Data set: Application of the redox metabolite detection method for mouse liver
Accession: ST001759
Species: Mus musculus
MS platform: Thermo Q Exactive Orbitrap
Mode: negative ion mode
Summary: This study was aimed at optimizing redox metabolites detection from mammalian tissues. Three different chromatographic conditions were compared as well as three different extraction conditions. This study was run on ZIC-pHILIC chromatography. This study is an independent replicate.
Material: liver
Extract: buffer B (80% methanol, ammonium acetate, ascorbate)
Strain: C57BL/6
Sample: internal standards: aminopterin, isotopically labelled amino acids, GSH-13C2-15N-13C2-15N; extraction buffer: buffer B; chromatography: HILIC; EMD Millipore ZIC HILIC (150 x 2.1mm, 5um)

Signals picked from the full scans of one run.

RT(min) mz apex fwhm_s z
4.67 181.051 2.9e5 20 1
4.69 94.981 3.0e6 8 -
4.69 186.041 1.7e5 23 -
4.74 89.024 3.4e5 8 -
4.77 91.022 5.5e5 6 -
4.79 103.040 9.6e5 11 -
4.82 89.024 1.1e6 5 -
4.84 135.971 9.6e5 41 -
4.84 279.039 2.0e5 21 1
4.87 94.981 3.0e6 9 -
4.87 164.072 1.9e6 21 1
4.87 243.062 6.6e5 20 1
4.87 91.022 5.7e5 8 -
4.87 306.058 4.5e5 23 1
4.87 174.099 2.4e5 21 -
4.89 103.040 1.1e6 8 1
4.89 121.030 3.7e5 12 -
4.89 197.032 1.9e5 39 -
4.89 487.132 1.5e5 15 1
4.92 111.020 3.8e6 23 1
4.92 265.044 4.6e5 21 1
4.94 89.024 1.6e7 6 -
4.94 305.037 1.9e5 21 -
4.99 444.090 3.0e5 14 1
5.02 89.024 3.3e7 6 -
5.02 115.076 4.1e5 47 -
5.02 137.941 3.8e5 33 -
5.07 89.024 5.9e7 6 -
5.07 91.022 6.0e5 27 -
5.07 76.970 3.0e5 99 -
5.09 135.945 8.4e5 7 -
5.09 89.022 4.8e5 11 -
5.09 89.021 4.5e5 8 -
5.17 90.028 2.9e6 21 -
5.17 89.027 5.8e5 9 -
5.19 200.020 1.3e6 23 -
5.19 121.030 3.9e5 48 -
5.22 89.024 8.3e7 10 -
5.22 187.042 8.4e6 17 1
5.22 186.046 2.0e6 18 1
5.22 135.945 8.6e5 14 -
5.22 91.029 5.9e5 20 -
5.22 221.012 5.6e5 18 1
5.22 91.040 3.3e5 18 -
5.22 87.009 3.1e5 30 -
5.22 95.980 1.7e5 307 -
5.22 124.004 1.5e5 23 -
5.22 96.977 1.5e5 53 -
5.24 94.981 3.2e6 66 -
5.24 135.031 1.2e6 20 1
5.24 156.030 5.2e5 21 -
5.24 157.013 2.9e5 18 -
5.29 89.024 7.8e7 8 -
5.32 89.028 4.8e5 6 -
5.37 89.025 4.1e7 6 -
5.37 194.046 1.7e5 26 -
5.39 89.022 2.2e5 6 -
5.44 91.022 5.2e5 9 -
5.47 135.945 6.6e5 15 -
5.54 130.087 3.2e6 17 1
5.54 137.105 1.9e5 20 -
5.62 91.022 4.6e5 6 -
5.62 193.072 4.0e5 20 1
5.64 135.971 7.9e5 32 -
5.64 137.941 2.5e5 54 -
5.72 196.073 2.8e5 20 1
5.74 135.945 6.0e5 22 -
5.74 217.083 4.2e5 20 1
5.79 89.024 2.7e6 16 -
5.79 115.076 3.8e5 17 -
5.84 128.035 9.5e5 18 1
5.87 135.031 2.7e6 19 1
5.89 289.056 4.6e5 22 -
5.89 267.074 6.5e6 20 1
5.89 91.022 5.9e5 17 -
5.89 76.970 2.7e5 19 -
5.92 129.019 2.9e5 27 -
5.94 269.078 6.2e5 19 -
5.97 130.087 1.6e6 19 -
6.09 116.072 3.8e5 19 -
6.09 124.988 1.8e5 21 -
6.09 178.072 1.8e5 19 -
6.12 187.073 1.8e6 19 1
6.12 91.022 6.1e5 13 -
6.12 135.945 5.1e5 10 -
6.17 127.004 3.2e5 25 -
6.19 203.083 5.7e5 21 -
6.19 91.022 5.6e5 4 -
6.19 129.019 4.2e5 50 -
6.19 186.017 3.4e5 22 -
6.19 379.052 2.1e5 18 1
6.19 148.044 1.8e5 21 -
6.22 187.025 8.0e6 19 1
6.22 94.981 2.9e6 53 -
6.22 154.999 1.2e6 19 1
6.22 124.991 7.3e5 21 1
6.22 169.014 5.7e5 19 1
6.22 76.970 2.7e5 33 -
6.22 111.009 2.0e5 30 -
6.29 135.971 8.5e5 36 1
6.29 135.945 5.2e5 8 -
6.29 189.041 2.0e5 21 -
6.42 254.698 1.5e5 27 -
6.47 91.022 5.5e5 17 -
6.49 121.030 3.5e5 36 -
6.52 155.046 3.3e5 20 -
6.62 135.945 3.9e5 5 -
6.62 75.009 3.1e5 23 -
6.65 91.022 6.0e5 11 -
6.65 191.020 2.0e5 71 -
6.67 163.061 2.7e5 21 -
6.75 135.945 4.1e5 12 -
6.75 152.030 3.9e5 24 -
6.80 91.022 5.3e5 6 1
6.82 151.026 7.0e6 23 -
6.82 173.008 3.3e5 23 1
6.87 135.971 8.8e5 38 -
6.90 91.022 6.3e5 33 -
6.92 115.076 4.0e5 18 -
6.92 76.970 2.7e5 50 -
6.92 166.054 2.3e5 152 -
6.97 135.945 3.6e5 6 -
7.00 185.009 2.0e5 8 -
7.02 311.169 8.8e5 3 1
7.02 265.148 7.7e5 3 1
7.02 297.153 2.6e5 3 1
7.02 326.188 1.6e5 3 -
7.05 135.945 3.5e5 15 -
7.05 121.030 3.5e5 11 -
7.07 116.072 1.1e6 15 1
7.07 228.932 1.5e5 83 -
7.10 100.986 2.4e5 84 -
7.15 105.019 2.9e6 8 -
7.15 177.041 1.5e5 20 -
7.20 391.572 4.0e5 15 2
7.20 784.155 3.3e5 18 1
7.25 135.971 8.4e5 48 -
7.27 105.019 3.9e6 14 1
7.32 219.032 5.4e5 14 -
7.32 115.076 3.9e5 9 -
7.35 114.056 4.3e5 11 1
7.37 330.047 1.5e5 27 -
7.40 89.024 1.0e6 14 -
7.48 135.030 3.6e5 9 -
7.48 151.061 2.5e5 18 -
7.50 180.067 5.9e5 20 1
7.50 100.986 2.2e5 93 -
7.50 305.051 2.1e5 17 1
7.52 283.068 2.0e6 18 1
7.53 91.022 5.5e5 9 -
7.53 172.958 3.1e5 84 -
7.55 135.030 6.8e5 5 -
7.63 135.945 2.8e5 71 -
7.65 135.030 1.0e6 6 -
7.65 173.009 5.7e5 24 1
7.65 88.004 1.7e5 21 -
7.75 189.003 2.4e5 15 -
7.78 335.050 6.6e5 15 -
7.78 226.997 1.6e5 10 -
7.80 197.808 2.0e5 21 -
7.80 132.868 1.9e5 36 -
7.80 195.811 1.6e5 20 -
7.83 91.022 5.8e5 9 -
7.85 167.021 7.1e6 18 1
7.88 143.108 8.7e5 106 -
7.88 303.059 5.6e5 12 1
7.88 115.076 4.1e5 21 -
7.90 325.041 3.0e5 12 1
7.90 135.024 2.1e5 9 -
7.93 808.123 1.9e5 15 1
7.95 254.698 2.7e5 15 3
7.97 403.556 3.8e5 13 -
7.98 136.033 2.5e6 10 -
7.98 89.024 1.1e6 7 -
7.98 135.024 4.1e5 7 -
7.98 96.970 2.1e5 26 -
8.03 135.030 6.0e7 20 -
8.03 279.053 1.3e7 15 1
8.03 278.057 3.1e6 17 -
8.03 383.115 7.6e5 17 -
8.03 313.024 7.4e5 15 1
8.03 137.034 6.6e5 20 -
8.03 75.009 4.4e5 7 -
8.03 192.989 2.8e5 21 -
8.03 271.067 2.8e5 15 -
8.05 135.035 4.5e5 14 -
8.05 117.019 3.0e5 20 -
8.07 451.069 1.9e5 14 -
8.08 91.022 5.8e5 15 -
8.08 135.025 3.6e5 8 -
8.08 239.004 2.5e5 26 -
8.10 293.049 2.4e6 17 1
8.10 143.108 9.0e5 91 -
8.10 157.012 3.0e5 27 -
8.13 245.043 1.1e6 15 1
8.13 121.030 3.5e5 24 -
8.13 135.036 3.0e5 9 -
8.15 123.902 1.7e5 87 -
8.20 145.014 2.1e5 20 -
8.22 572.082 4.3e5 12 1
8.28 139.985 1.5e5 6 -
8.30 348.088 2.5e5 14 -
8.33 91.022 5.8e5 17 1
8.35 181.072 3.4e5 17 1
8.35 172.958 1.9e5 20 -
8.40 139.985 7.3e5 8 -
8.40 320.093 2.2e5 14 -
8.43 91.022 5.4e5 6 -
8.45 89.024 1.2e6 29 -
8.45 113.024 5.7e5 6 -
8.50 101.024 3.8e5 8 -
8.53 139.985 1.1e6 8 -
8.53 113.024 1.0e6 5 -
8.53 279.053 1.7e5 3 -
8.53 394.966 1.5e5 3 -
8.58 71.014 6.4e5 9 -
8.61 89.024 2.1e6 9 -
8.61 139.985 1.1e6 5 -
8.61 195.041 3.5e5 17 -
8.63 75.009 1.7e5 42 -
8.63 153.017 1.6e5 21 -
8.63 141.017 1.5e5 30 -
8.65 279.053 1.2e6 3 -
8.65 394.966 3.0e5 3 1
8.66 195.051 5.8e7 16 1
8.66 177.041 4.5e5 16 1
8.66 121.030 3.6e5 24 -
8.68 139.985 9.0e5 10 -
8.71 383.101 2.0e6 13 1
8.71 288.120 7.8e5 12 -
8.71 118.051 6.9e5 14 -
8.71 91.022 6.3e5 18 -
8.71 382.105 5.0e5 15 -
8.71 298.115 3.7e5 16 1
8.71 195.059 3.3e5 15 -
8.73 135.971 6.7e5 6 -
8.73 165.041 5.2e5 22 -
8.75 664.120 7.0e5 15 -
8.75 101.024 9.6e5 15 -
8.75 331.555 3.7e5 13 2
8.75 686.103 1.6e5 12 1
8.78 176.044 2.8e5 15 -
8.78 665.123 1.9e5 12 1
8.80 154.062 9.4e6 13 1
8.80 88.040 1.0e6 6 -
8.80 334.126 5.7e5 10 1
8.80 359.120 3.9e5 16 -
8.80 546.172 2.7e5 13 -
8.82 394.966 1.7e5 4 -
8.83 367.106 1.2e7 16 1
8.83 89.024 2.7e6 10 -
8.83 179.056 1.9e6 31 1
8.83 215.033 1.8e6 28 1
8.83 101.024 1.1e6 4 -
8.83 161.046 6.8e5 39 -
8.83 119.035 5.2e5 34 -
8.83 85.029 4.1e5 22 -
8.83 283.030 3.9e5 24 1
8.83 163.074 3.7e5 12 -
8.83 129.019 2.1e5 123 -
8.85 242.052 3.4e5 18 -
8.85 265.148 2.9e5 40 -
8.85 366.110 2.9e6 17 -
8.85 547.168 1.0e6 13 1
8.85 95.014 2.2e5 37 -
8.88 124.002 2.4e5 9 -
8.88 79.957 1.7e5 6 -
8.90 88.040 2.2e6 6 -
8.90 131.035 2.8e5 37 -
8.90 254.698 2.6e5 13 3
8.90 766.113 1.9e5 15 -
8.90 206.010 1.6e5 18 -
8.93 71.014 1.1e6 18 -
8.93 143.035 6.0e5 36 1
8.93 121.030 4.1e5 31 -
8.93 85.029 4.0e5 16 -
8.93 87.009 3.3e5 39 -
8.93 93.035 1.6e5 495 -
8.93 130.062 1.6e5 16 -
8.93 492.120 1.6e5 15 -
8.93 237.124 1.5e5 37 -
8.95 94.981 3.0e6 75 -
8.95 113.024 2.2e6 22 1
8.95 304.071 1.4e6 16 1
8.95 135.971 9.9e5 10 -
8.95 382.551 5.5e5 12 2
8.95 76.970 2.5e5 248 -
8.95 256.096 2.0e5 14 1
8.95 382.049 1.7e5 12 -
8.95 149.046 1.7e5 34 -
8.98 135.030 4.6e6 21 -
8.98 89.024 2.6e6 10 1
8.98 88.040 2.3e6 7 1
8.98 323.079 2.0e6 3 1
8.98 271.004 1.2e6 28 -
8.98 322.083 4.6e5 3 -
8.98 185.009 4.5e5 7 -
8.98 115.004 3.2e5 18 -
8.98 394.965 2.7e5 6 1
8.98 187.025 2.3e5 6 -
8.98 197.022 1.9e5 16 -
9.00 124.003 4.9e5 9 -
9.00 362.078 2.2e5 15 -
9.00 493.053 1.8e5 16 -
9.03 175.025 8.7e6 16 1
9.03 114.020 4.7e6 9 1
9.03 94.981 2.8e6 6 -
9.03 171.006 8.8e5 15 -
9.03 318.096 5.6e5 15 1
9.03 174.017 4.4e5 18 -
9.03 381.111 4.0e5 13 1
9.03 125.018 3.4e5 18 -
9.05 346.056 1.3e7 15 1
9.05 471.071 2.3e6 13 1
9.05 363.074 9.1e5 15 1
9.05 300.040 6.6e5 14 1
9.05 124.011 5.2e5 7 1
9.05 115.040 1.8e5 404 -
9.07 362.037 3.4e5 10 1
9.08 186.004 7.1e6 15 1
9.08 125.007 6.2e5 22 -
9.08 348.061 2.3e5 12 1
9.08 134.047 2.1e5 19 -
9.10 124.007 8.2e7 22 1
9.10 125.011 1.7e6 24 -
9.10 88.040 1.3e6 7 -
9.10 286.060 8.7e5 3 -
9.10 79.957 5.1e5 21 -
9.10 86.025 3.3e5 15 -
9.13 115.076 4.3e5 87 -
9.13 311.019 1.5e5 10 -
9.15 249.022 2.2e6 16 -
9.15 128.035 4.8e5 9 -
9.15 499.052 3.9e5 15 -
9.15 125.004 2.7e5 22 -
9.15 251.018 2.3e5 15 -
9.15 164.000 1.7e5 27 -
9.18 135.971 7.0e5 13 -
9.18 124.003 4.1e5 9 -
9.18 124.013 4.1e5 12 -
9.18 124.014 1.9e5 12 -
9.20 135.030 1.7e6 7 -
9.20 127.051 8.4e5 10 -
9.20 521.034 1.7e5 19 1
9.23 145.062 1.1e7 18 1
9.23 325.126 2.8e5 19 1
9.25 787.121 4.5e5 13 1
9.25 267.072 1.6e5 16 -
9.27 662.104 2.2e6 13 1
9.27 540.054 1.5e6 13 1
9.28 292.059 3.1e5 11 -
9.30 188.057 3.7e6 15 1
9.33 89.024 8.6e5 9 -
9.33 121.030 3.7e5 7 -
9.33 167.044 3.4e5 15 -
9.33 131.046 2.7e5 15 -
9.33 249.055 1.5e5 12 1
9.34 323.079 2.6e5 3 1
9.35 135.030 1.2e6 15 -
9.42 453.074 1.5e5 12 1
9.43 431.092 1.0e6 15 1
9.47 324.094 3.0e5 15 -
9.48 115.077 4.1e5 33 -
9.48 350.041 2.6e5 15 -
9.50 306.077 3.3e7 14 1
9.50 152.535 1.1e6 14 2
9.50 635.145 5.1e5 12 1
9.50 110.985 4.1e5 6 -
9.50 166.018 1.5e5 18 1
9.52 328.059 1.2e6 15 -
9.52 613.163 3.2e5 9 1
9.52 593.145 1.7e5 11 1
9.53 272.089 3.6e5 15 1
9.55 308.081 4.3e5 14 -
9.55 306.095 2.0e5 15 -
9.55 135.971 5.9e5 6 -
9.55 306.092 1.5e5 13 -
9.60 94.981 2.5e6 23 -
9.63 110.985 7.8e5 9 -
9.63 121.030 3.7e5 33 -
9.63 78.959 2.7e5 15 -
9.63 90.971 2.1e5 35 -
9.63 174.041 1.8e5 17 -
9.65 91.022 6.0e5 8 1
9.65 102.056 3.6e5 9 -
9.65 152.060 1.6e5 15 -
9.68 124.007 3.7e6 6 -
9.68 135.030 3.3e6 5 1
9.68 286.060 1.4e6 23 -
9.68 135.971 1.4e6 8 -
9.68 197.987 1.2e6 6 -
9.68 323.079 1.1e6 3 -
9.68 340.125 8.2e5 3 -
9.68 89.024 7.7e5 14 -
9.68 128.035 7.6e5 15 1
9.68 175.025 6.4e5 6 -
9.68 346.056 6.4e5 3 1
9.68 185.009 4.0e5 6 -
9.68 322.083 3.0e5 3 -
9.68 465.140 2.7e5 3 -
